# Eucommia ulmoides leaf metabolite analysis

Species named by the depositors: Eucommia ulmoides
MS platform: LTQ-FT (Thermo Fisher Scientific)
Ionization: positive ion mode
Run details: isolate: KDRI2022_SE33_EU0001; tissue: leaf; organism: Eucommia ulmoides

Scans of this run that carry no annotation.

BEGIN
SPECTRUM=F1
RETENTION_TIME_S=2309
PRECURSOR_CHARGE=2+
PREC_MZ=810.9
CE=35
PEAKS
- 308.2 = 39
- 439.2 = 23
- 456.2 = 28
- 538.2 = 31
- 555.3 = 24
- 665.9 = 144
- 666.5 = 99
- 679.9 = 481
- 680.5 = 302
- 722.4 = 118
- 723.0 = 98
- 727.3 = 22
- 727.9 = 54
- 736.3 = 999
- 737.0 = 713
- 788.1 = 264
- 788.9 = 37
- 793.2 = 128
- 794.1 = 38
- 801.4 = 22
- 802.1 = 29
- 994.4 = 62
- 995.5 = 34
- 1065.5 = 112
- 1066.5 = 71
- 1164.5 = 265
- 1165.6 = 132
- 1166.7 = 31
- 1221.5 = 107
- 1222.6 = 71
- 1358.7 = 27
END

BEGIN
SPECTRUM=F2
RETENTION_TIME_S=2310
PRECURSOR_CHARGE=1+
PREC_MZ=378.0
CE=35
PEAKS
- 310.0 = 999
END

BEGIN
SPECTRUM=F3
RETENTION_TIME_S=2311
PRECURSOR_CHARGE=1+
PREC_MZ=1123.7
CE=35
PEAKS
- 863.5 = 25
- 994.6 = 77
- 1037.6 = 38
- 1065.6 = 999
- 1066.7 = 31
- 1095.6 = 38
- 1105.7 = 236
END

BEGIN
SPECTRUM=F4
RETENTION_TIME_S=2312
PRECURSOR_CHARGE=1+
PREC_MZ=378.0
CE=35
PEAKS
- 310.0 = 999
END

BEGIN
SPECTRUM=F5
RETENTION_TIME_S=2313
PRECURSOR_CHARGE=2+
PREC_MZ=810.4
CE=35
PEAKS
- 308.2 = 40
- 421.3 = 22
- 439.2 = 21
- 456.2 = 29
- 538.3 = 25
- 555.2 = 22
- 665.8 = 152
- 666.5 = 95
- 671.5 = 22
- 679.8 = 469
- 680.5 = 377
- 722.4 = 144
- 723.1 = 103
- 727.3 = 31
- 728.1 = 74
- 736.4 = 999
- 737.0 = 759
- 780.4 = 24
- 788.1 = 293
- 789.0 = 32
- 793.2 = 148
- 794.0 = 31
- 802.1 = 42
- 994.4 = 62
- 995.5 = 33
- 1065.5 = 129
- 1066.5 = 63
- 1164.5 = 296
- 1165.6 = 152
- 1166.5 = 24
- 1221.5 = 123
- 1222.6 = 66
END

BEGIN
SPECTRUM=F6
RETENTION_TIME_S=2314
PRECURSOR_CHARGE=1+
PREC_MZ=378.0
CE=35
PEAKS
- 310.0 = 999
END

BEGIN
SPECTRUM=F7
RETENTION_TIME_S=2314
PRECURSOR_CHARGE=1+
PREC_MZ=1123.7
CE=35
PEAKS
- 863.5 = 26
- 994.6 = 74
- 1037.6 = 42
- 1065.6 = 999
- 1066.6 = 32
- 1095.7 = 34
- 1105.7 = 241
END

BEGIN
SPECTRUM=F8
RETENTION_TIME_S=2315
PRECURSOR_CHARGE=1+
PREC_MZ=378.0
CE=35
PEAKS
- 309.9 = 999
END

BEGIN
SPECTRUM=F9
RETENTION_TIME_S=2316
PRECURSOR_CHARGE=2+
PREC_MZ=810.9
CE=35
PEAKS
- 308.3 = 50
- 439.1 = 30
- 456.3 = 27
- 538.4 = 30
- 555.4 = 20
- 626.4 = 23
- 666.2 = 266
- 679.8 = 506
- 680.5 = 485
- 722.4 = 120
- 723.0 = 101
- 727.6 = 64
- 728.4 = 25
- 736.4 = 999
- 737.0 = 740
- 788.1 = 293
- 789.0 = 42
- 793.3 = 153
- 793.9 = 57
- 801.7 = 63
- 994.4 = 87
- 995.5 = 33
- 1065.5 = 124
- 1066.5 = 95
- 1164.5 = 288
- 1165.6 = 169
- 1166.6 = 45
- 1221.6 = 132
- 1222.6 = 79
END

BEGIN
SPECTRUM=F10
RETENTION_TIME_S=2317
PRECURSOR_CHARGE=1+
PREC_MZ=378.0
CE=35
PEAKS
- 310.0 = 999
END

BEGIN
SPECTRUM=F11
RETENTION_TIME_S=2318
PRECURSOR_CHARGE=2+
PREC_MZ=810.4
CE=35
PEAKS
- 308.2 = 22
- 666.1 = 134
- 680.1 = 469
- 680.9 = 43
- 722.7 = 141
- 728.0 = 41
- 736.7 = 999
- 787.9 = 103
- 788.6 = 85
- 793.4 = 79
- 801.6 = 31
- 994.4 = 46
- 1065.5 = 67
- 1066.6 = 26
- 1164.5 = 150
- 1165.5 = 91
- 1166.6 = 20
- 1221.6 = 56
- 1222.5 = 43
END

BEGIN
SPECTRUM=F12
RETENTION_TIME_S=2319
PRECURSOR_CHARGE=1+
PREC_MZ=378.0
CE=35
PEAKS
- 310.0 = 999
END

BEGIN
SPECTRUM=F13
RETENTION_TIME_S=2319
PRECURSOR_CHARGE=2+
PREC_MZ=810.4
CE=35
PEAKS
- 308.2 = 35
- 421.2 = 21
- 439.2 = 22
- 456.2 = 29
- 538.3 = 25
- 666.1 = 228
- 671.2 = 24
- 679.8 = 537
- 680.5 = 350
- 722.7 = 235
- 727.7 = 67
- 728.4 = 25
- 736.4 = 999
- 737.0 = 688
- 788.1 = 318
- 789.0 = 20
- 792.8 = 53
- 793.6 = 135
- 801.6 = 65
- 994.5 = 62
- 995.5 = 39
- 1065.5 = 114
- 1066.5 = 58
- 1164.5 = 294
- 1165.6 = 143
- 1166.6 = 26
- 1221.5 = 118
- 1222.6 = 67
- 1358.7 = 25
END

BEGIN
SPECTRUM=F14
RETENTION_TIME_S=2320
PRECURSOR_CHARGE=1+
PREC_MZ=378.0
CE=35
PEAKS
- 310.0 = 999
END

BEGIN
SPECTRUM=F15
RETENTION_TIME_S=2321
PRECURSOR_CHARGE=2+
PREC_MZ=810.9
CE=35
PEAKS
- 308.2 = 28
- 666.1 = 152
- 679.8 = 328
- 680.5 = 264
- 722.6 = 145
- 727.8 = 56
- 736.6 = 999
- 737.4 = 73
- 787.9 = 110
- 788.5 = 100
- 793.0 = 48
- 793.6 = 55
- 801.7 = 42
- 994.5 = 41
- 1065.5 = 77
- 1066.4 = 34
- 1164.5 = 147
- 1165.5 = 97
- 1221.6 = 70
- 1222.6 = 47
END

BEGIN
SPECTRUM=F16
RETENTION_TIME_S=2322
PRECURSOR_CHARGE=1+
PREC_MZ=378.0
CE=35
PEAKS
- 309.9 = 999
END

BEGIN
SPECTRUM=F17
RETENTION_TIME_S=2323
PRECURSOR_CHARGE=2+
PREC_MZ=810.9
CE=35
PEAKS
- 308.2 = 30
- 439.3 = 27
- 456.2 = 29
- 538.3 = 40
- 626.3 = 20
- 666.1 = 231
- 667.0 = 21
- 671.2 = 24
- 680.1 = 791
- 681.0 = 57
- 722.4 = 155
- 723.0 = 131
- 727.7 = 67
- 728.4 = 35
- 736.4 = 999
- 737.0 = 710
- 788.1 = 284
- 792.8 = 32
- 793.5 = 127
- 794.4 = 24
- 801.6 = 44
- 994.4 = 77
- 995.6 = 20
- 1065.5 = 112
- 1066.5 = 56
- 1164.5 = 282
- 1165.5 = 156
- 1166.6 = 26
- 1221.6 = 131
- 1222.6 = 78
- 1223.7 = 22
END

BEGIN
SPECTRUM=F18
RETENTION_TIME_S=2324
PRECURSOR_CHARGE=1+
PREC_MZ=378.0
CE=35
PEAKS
- 310.0 = 999
END

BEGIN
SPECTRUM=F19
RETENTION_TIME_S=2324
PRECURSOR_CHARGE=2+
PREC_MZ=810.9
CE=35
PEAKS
- 308.2 = 28
- 666.1 = 146
- 679.8 = 310
- 680.5 = 264
- 722.4 = 76
- 723.0 = 75
- 727.7 = 43
- 728.4 = 24
- 736.6 = 999
- 737.4 = 78
- 788.1 = 199
- 792.8 = 27
- 793.8 = 86
- 801.8 = 36
- 994.4 = 36
- 1065.5 = 68
- 1066.5 = 43
- 1164.5 = 181
- 1165.6 = 104
- 1166.6 = 21
- 1221.6 = 83
- 1222.6 = 32
END

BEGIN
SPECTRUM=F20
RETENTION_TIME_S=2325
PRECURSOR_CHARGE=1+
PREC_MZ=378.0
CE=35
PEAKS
- 310.0 = 999
END

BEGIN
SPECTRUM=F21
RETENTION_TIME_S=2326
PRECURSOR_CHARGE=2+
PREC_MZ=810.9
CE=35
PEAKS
- 308.2 = 42
- 421.2 = 21
- 439.2 = 25
- 456.3 = 28
- 538.3 = 23
- 665.9 = 140
- 666.5 = 90
- 671.2 = 25
- 679.9 = 544
- 680.5 = 332
- 722.6 = 227
- 723.5 = 24
- 727.8 = 71
- 736.4 = 999
- 737.0 = 643
- 780.3 = 20
- 788.1 = 290
- 793.2 = 146
- 794.0 = 32
- 801.7 = 62
- 994.4 = 67
- 995.5 = 20
- 1065.5 = 113
- 1066.5 = 57
- 1136.6 = 21
- 1164.5 = 256
- 1165.6 = 147
- 1166.6 = 26
- 1221.6 = 113
- 1222.6 = 66
END

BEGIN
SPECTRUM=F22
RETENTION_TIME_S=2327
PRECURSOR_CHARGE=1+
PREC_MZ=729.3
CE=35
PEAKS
- 301.2 = 168
- 373.2 = 152
- 385.3 = 260
- 401.2 = 99
- 425.2 = 64
- 457.3 = 103
- 467.2 = 97
- 469.3 = 73
- 473.3 = 147
- 485.2 = 183
- 499.3 = 158
- 501.3 = 91
- 513.3 = 56
- 527.3 = 494
- 529.3 = 52
- 539.3 = 56
- 543.4 = 62
- 553.3 = 61
- 555.3 = 63
- 557.4 = 161
- 567.3 = 59
- 571.3 = 63
- 583.3 = 95
- 585.3 = 96
- 596.3 = 349
- 599.4 = 102
- 611.4 = 999
- 613.3 = 70
- 627.4 = 168
- 657.2 = 55
- 667.5 = 178
- 669.3 = 164
- 683.3 = 110
- 695.3 = 300
- 710.6 = 73
- 711.4 = 149
END

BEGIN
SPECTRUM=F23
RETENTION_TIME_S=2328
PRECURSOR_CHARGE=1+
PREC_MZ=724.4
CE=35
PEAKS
- 227.2 = 192
- 283.1 = 143
- 301.2 = 142
- 353.2 = 139
- 366.2 = 133
- 367.1 = 169
- 383.3 = 142
- 414.3 = 234
- 437.4 = 579
- 455.3 = 287
- 469.3 = 168
- 475.3 = 349
- 483.1 = 242
- 484.2 = 200
- 496.3 = 149
- 499.3 = 199
- 509.2 = 834
- 513.5 = 292
- 517.3 = 206
- 527.3 = 999
- 551.3 = 193
- 561.6 = 273
- 598.8 = 161
- 622.0 = 178
- 636.2 = 202
- 653.4 = 282
- 654.8 = 173
- 665.6 = 160
- 679.5 = 337
- 680.5 = 235
- 681.3 = 164
- 688.6 = 179
- 692.0 = 150
- 705.9 = 259
- 706.6 = 562
- 707.4 = 160
END

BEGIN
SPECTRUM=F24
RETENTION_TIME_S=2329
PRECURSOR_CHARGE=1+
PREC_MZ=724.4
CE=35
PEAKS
- 285.4 = 202
- 301.4 = 465
- 303.3 = 262
- 419.3 = 258
- 441.1 = 231
- 455.5 = 357
- 461.5 = 260
- 469.3 = 395
- 470.1 = 251
- 482.2 = 306
- 483.2 = 239
- 497.4 = 278
- 499.4 = 217
- 509.3 = 420
- 524.0 = 267
- 525.4 = 272
- 551.4 = 671
- 552.8 = 273
- 554.5 = 195
- 555.5 = 240
- 563.3 = 292
- 576.3 = 279
- 595.5 = 197
- 598.3 = 324
- 638.3 = 187
- 639.4 = 999
- 662.5 = 309
- 663.5 = 234
- 664.3 = 322
- 668.3 = 444
- 672.3 = 322
- 680.6 = 518
- 696.5 = 755
- 705.4 = 563
- 706.4 = 969
- 707.4 = 587
END

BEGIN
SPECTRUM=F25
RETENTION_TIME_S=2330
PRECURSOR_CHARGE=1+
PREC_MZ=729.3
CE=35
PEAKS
- 301.2 = 158
- 373.2 = 170
- 383.4 = 60
- 385.2 = 245
- 401.3 = 95
- 425.2 = 65
- 443.2 = 54
- 457.3 = 114
- 467.2 = 110
- 469.4 = 60
- 473.3 = 134
- 485.3 = 156
- 499.4 = 149
- 501.2 = 92
- 502.3 = 67
- 513.3 = 64
- 527.3 = 568
- 529.3 = 60
- 543.3 = 72
- 555.2 = 65
- 557.3 = 162
- 583.4 = 100
- 585.4 = 121
- 595.7 = 85
- 596.3 = 290
- 599.4 = 85
- 611.4 = 999
- 613.3 = 64
- 627.4 = 190
- 657.3 = 58
- 667.4 = 195
- 669.3 = 192
- 683.5 = 88
- 695.3 = 305
- 710.6 = 62
- 711.4 = 167
END

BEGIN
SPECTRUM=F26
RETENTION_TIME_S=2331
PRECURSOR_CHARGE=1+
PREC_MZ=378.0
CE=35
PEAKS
- 310.0 = 999
END

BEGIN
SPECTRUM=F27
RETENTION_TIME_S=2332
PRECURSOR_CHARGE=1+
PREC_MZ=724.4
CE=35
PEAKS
- 365.4 = 135
- 366.4 = 107
- 383.6 = 162
- 399.9 = 155
- 455.2 = 202
- 460.2 = 121
- 467.3 = 288
- 469.3 = 105
- 471.4 = 105
- 481.4 = 188
- 482.9 = 130
- 492.2 = 104
- 499.1 = 220
- 523.0 = 111
- 531.7 = 139
- 534.2 = 125
- 552.3 = 418
- 604.6 = 129
- 611.4 = 184
- 619.6 = 118
- 636.0 = 163
- 639.2 = 370
- 644.0 = 141
- 653.3 = 180
- 655.9 = 123
- 663.1 = 138
- 664.4 = 133
- 669.4 = 100
- 670.7 = 109
- 674.7 = 113
- 680.3 = 618
- 692.0 = 165
- 696.5 = 237
- 705.3 = 284
- 706.3 = 999
- 707.3 = 179
END

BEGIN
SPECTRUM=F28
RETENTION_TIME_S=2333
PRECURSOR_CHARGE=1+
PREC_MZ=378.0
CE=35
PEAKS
- 310.0 = 999
END

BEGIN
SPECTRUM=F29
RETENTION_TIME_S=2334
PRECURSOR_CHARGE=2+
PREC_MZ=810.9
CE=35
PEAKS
- 308.2 = 40
- 421.3 = 22
- 439.1 = 32
- 456.3 = 30
- 538.3 = 29
- 555.4 = 24
- 626.4 = 20
- 665.9 = 154
- 666.5 = 130
- 671.2 = 30
- 679.8 = 602
- 680.5 = 380
- 681.6 = 25
- 722.6 = 240
- 723.4 = 20
- 727.7 = 87
- 728.6 = 21
- 736.4 = 999
- 737.0 = 819
- 780.4 = 26
- 788.1 = 327
- 789.1 = 35
- 792.8 = 73
- 793.6 = 111
- 801.6 = 55
- 994.4 = 53
- 995.4 = 30
- 1065.5 = 121
- 1066.5 = 61
- 1164.6 = 283
- 1165.5 = 155
- 1166.6 = 24
- 1221.5 = 125
- 1222.6 = 60
- 1223.7 = 24
- 1358.6 = 22
END

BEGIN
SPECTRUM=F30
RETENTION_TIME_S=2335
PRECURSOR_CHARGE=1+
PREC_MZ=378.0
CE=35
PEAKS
- 310.0 = 999
END

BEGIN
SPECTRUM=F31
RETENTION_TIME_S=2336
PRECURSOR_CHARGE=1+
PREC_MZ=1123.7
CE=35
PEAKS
- 994.6 = 73
- 1037.6 = 36
- 1065.6 = 999
- 1066.7 = 29
- 1095.6 = 37
- 1105.6 = 244
END

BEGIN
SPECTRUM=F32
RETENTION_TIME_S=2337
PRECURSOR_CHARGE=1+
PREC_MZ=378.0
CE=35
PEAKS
- 310.0 = 999
END

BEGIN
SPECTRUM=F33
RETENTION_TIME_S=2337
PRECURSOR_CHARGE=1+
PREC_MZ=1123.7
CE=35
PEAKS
- 863.5 = 22
- 994.6 = 72
- 1037.6 = 39
- 1065.6 = 999
- 1066.7 = 23
- 1095.7 = 36
- 1105.6 = 229
END

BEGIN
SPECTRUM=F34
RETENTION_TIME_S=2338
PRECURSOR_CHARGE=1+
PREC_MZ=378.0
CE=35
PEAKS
- 309.9 = 999
END

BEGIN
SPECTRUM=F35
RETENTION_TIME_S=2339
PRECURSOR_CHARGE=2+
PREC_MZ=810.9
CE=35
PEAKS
- 308.2 = 43
- 439.3 = 25
- 456.3 = 26
- 538.3 = 21
- 666.1 = 231
- 671.3 = 32
- 680.1 = 837
- 680.9 = 61
- 722.6 = 215
- 723.6 = 24
- 727.9 = 107
- 736.4 = 999
- 737.0 = 687
- 780.3 = 25
- 788.1 = 299
- 789.1 = 26
- 793.2 = 144
- 794.0 = 57
- 801.7 = 71
- 994.4 = 69
- 995.4 = 26
- 1065.6 = 113
- 1066.5 = 49
- 1164.5 = 290
- 1165.6 = 139
- 1166.6 = 25
- 1221.5 = 137
- 1222.6 = 56
- 1358.6 = 27
END

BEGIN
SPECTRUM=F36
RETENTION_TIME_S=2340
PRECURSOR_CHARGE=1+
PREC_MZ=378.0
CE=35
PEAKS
- 310.0 = 999
END

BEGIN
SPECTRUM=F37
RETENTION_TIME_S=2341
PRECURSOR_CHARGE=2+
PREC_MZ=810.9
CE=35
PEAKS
- 308.2 = 22
- 666.1 = 140
- 679.9 = 309
- 680.5 = 209
- 722.6 = 134
- 727.7 = 48
- 736.6 = 999
- 787.9 = 93
- 788.5 = 83
- 793.4 = 105
- 801.7 = 35
- 994.5 = 38
- 1065.4 = 65
- 1066.4 = 38
- 1164.5 = 171
- 1165.5 = 91
- 1221.6 = 70
- 1222.6 = 42
END

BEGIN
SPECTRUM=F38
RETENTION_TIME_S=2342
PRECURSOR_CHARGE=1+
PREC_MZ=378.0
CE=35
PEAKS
- 310.0 = 999
END

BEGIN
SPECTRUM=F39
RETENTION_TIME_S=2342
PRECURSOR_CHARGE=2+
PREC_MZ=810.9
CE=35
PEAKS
- 308.2 = 27
- 456.2 = 21
- 666.1 = 159
- 667.0 = 23
- 679.9 = 346
- 680.5 = 252
- 722.4 = 88
- 723.0 = 82
- 727.7 = 51
- 736.6 = 999
- 737.5 = 65
- 787.9 = 113
- 788.5 = 95
- 793.2 = 87
- 794.2 = 36
- 801.7 = 38
- 994.4 = 34
- 1065.5 = 70
- 1066.5 = 43
- 1164.5 = 182
- 1165.5 = 102
- 1166.6 = 22
- 1221.5 = 78
- 1222.6 = 45
END

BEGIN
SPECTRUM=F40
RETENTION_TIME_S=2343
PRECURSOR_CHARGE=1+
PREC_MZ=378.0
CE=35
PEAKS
- 310.0 = 999
END
